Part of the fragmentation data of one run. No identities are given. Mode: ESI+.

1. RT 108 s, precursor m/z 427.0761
strong (>30%): 399.081 237.028 255.038 381.069 427.077
medium (5-30%): 291.038 309.050 279.039 333.049 321.050 219.017 336.234 315.038 351.059 297.050 265.776 265.022 177.112 225.773

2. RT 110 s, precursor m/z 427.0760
strong (>30%): 261.028 279.038 321.050
medium (5-30%): 427.077 291.038 201.006 265.023 243.018 219.017 189.007 273.028 237.028 321.085 158.995 170.997
weak (<5%): 283.034 98.977 399.077 177.008 343.780 123.960 104.077 83.049 80.888 95.056 53.938

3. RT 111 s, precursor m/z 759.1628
strong (>30%): 417.046 441.092 261.028 321.049 399.081
medium (5-30%): 381.071 435.057 279.039 291.039 489.864 346.061 54.952

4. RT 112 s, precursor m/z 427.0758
strong (>30%): 261.028 279.039 321.050
medium (5-30%): 291.038 427.075 265.023 243.018 219.018 189.006 201.007 336.210 170.997 273.029 158.997 351.058 237.029 168.965
weak (<5%): 350.356 336.247 87.966 67.944 54.056

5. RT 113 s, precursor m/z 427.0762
strong (>30%): 261.028 279.038 321.049
medium (5-30%): 291.038 427.075 265.024 243.018 201.008 170.997 219.018 189.007 273.028 336.222 351.060 177.006 237.028 231.017 399.078 414.212
weak (<5%): 336.188 291.756 262.185

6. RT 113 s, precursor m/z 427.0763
strong (>30%): 261.028 279.038 321.049
medium (5-30%): 265.023 291.039 243.018 170.996 201.007 336.223 427.075 189.007 219.018 273.028 237.027 333.050 336.267 336.332 381.072
weak (<5%): 127.995 99.006

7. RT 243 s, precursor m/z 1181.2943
strong (>30%): 617.147
medium (5-30%): 455.094 587.137 437.084 569.128
weak (<5%): 599.140 497.107 335.052 551.117 527.118

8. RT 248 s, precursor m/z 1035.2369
strong (>30%): 587.137 569.126
medium (5-30%): 497.105 551.109 467.096
weak (<5%): 747.114 539.658 514.151 163.086 155.963 251.130

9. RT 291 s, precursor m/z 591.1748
strong (>30%): 545.168
medium (5-30%): 237.028 515.162 219.017 497.149 591.173 503.159
weak (<5%): 485.145 423.935 473.150 413.126 289.197 473.847 113.953

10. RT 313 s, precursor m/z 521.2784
strong (>30%): 250.155 521.277
medium (5-30%): 273.075 338.186 271.060 415.233 503.264 137.071 272.063 312.207 153.018 310.191
weak (<5%): 248.197 449.902 314.884 366.034 74.077

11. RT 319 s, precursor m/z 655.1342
strong (>30%): 365.054 337.058 345.050 191.022 299.044
medium (5-30%): 147.044 317.055 383.065 173.012 347.043 219.017 237.028 257.033 319.048 201.007 363.060 327.038 547.045 239.022 321.065 355.072 597.336 155.004
weak (<5%): 60.065 92.095

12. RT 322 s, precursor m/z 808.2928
strong (>30%): 208.097
medium (5-30%): 167.070 180.102 491.146
weak (<5%): 407.124 778.918 491.453 141.058

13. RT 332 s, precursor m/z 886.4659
strong (>30%): 267.159 459.274 477.286
medium (5-30%): 211.132 193.122 285.169 433.258 367.227 385.240 441.263 747.195
weak (<5%): 403.247 586.001 91.033 242.736 177.955

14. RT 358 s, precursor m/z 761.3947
strong (>30%): 761.393
medium (5-30%): 501.234 336.381 184.073 336.418 654.035 670.618 191.046 229.068 123.136 178.916 201.827 174.134

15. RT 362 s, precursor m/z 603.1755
strong (>30%): 463.163 445.154
medium (5-30%): 421.152 403.142 505.175 487.161 427.144 541.177 529.178 486.181 481.170 457.150 415.142
weak (<5%): 429.159 426.064 358.109 82.869 603.181 499.159

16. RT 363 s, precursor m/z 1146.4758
strong (>30%): 347.185 329.174
medium (5-30%): 241.122 283.169 301.179 565.229 179.106 97.029 201.039 273.184
weak (<5%): 251.143 259.132 209.097 107.086

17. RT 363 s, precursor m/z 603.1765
strong (>30%): 463.164 445.153
medium (5-30%): 421.154 603.182 487.166 505.177 427.143 403.144 529.177 486.179 415.144 469.156 541.175
weak (<5%): 481.172 459.169 457.155 499.168 559.190 475.167 442.457 439.161 380.747 474.952 75.998 63.991

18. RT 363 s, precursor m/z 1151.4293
strong (>30%): 587.209
medium (5-30%): 369.167 543.221
weak (<5%): 241.032

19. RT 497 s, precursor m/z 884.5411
strong (>30%): 884.546 545.218 605.239
medium (5-30%): 606.246 533.216 547.234 607.254 608.258 534.223 548.237 852.518 562.257
weak (<5%): 474.205 574.222 594.279 593.273 546.223 506.231 473.196 530.230 517.223 856.551 866.532 573.212 559.358 560.362 500.221 579.257 580.260 590.249 575.225 710.464 592.263 347.217

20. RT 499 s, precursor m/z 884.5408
strong (>30%): 884.546 545.218 605.239
medium (5-30%): 606.246 533.216 547.234 607.253 608.258 534.224 548.235 852.517 562.257
weak (<5%): 594.279 574.220 517.224 593.276 474.204 506.233 530.229 546.222 473.196 866.520 579.256 856.546 592.263 500.220 580.264 573.213 560.362 559.359 710.467 475.211 590.251

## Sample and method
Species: Thunbergia battiscombei
MS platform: Orbitrap Fusion
Material: leaf
Setting: botanical garden, adult live plants
Data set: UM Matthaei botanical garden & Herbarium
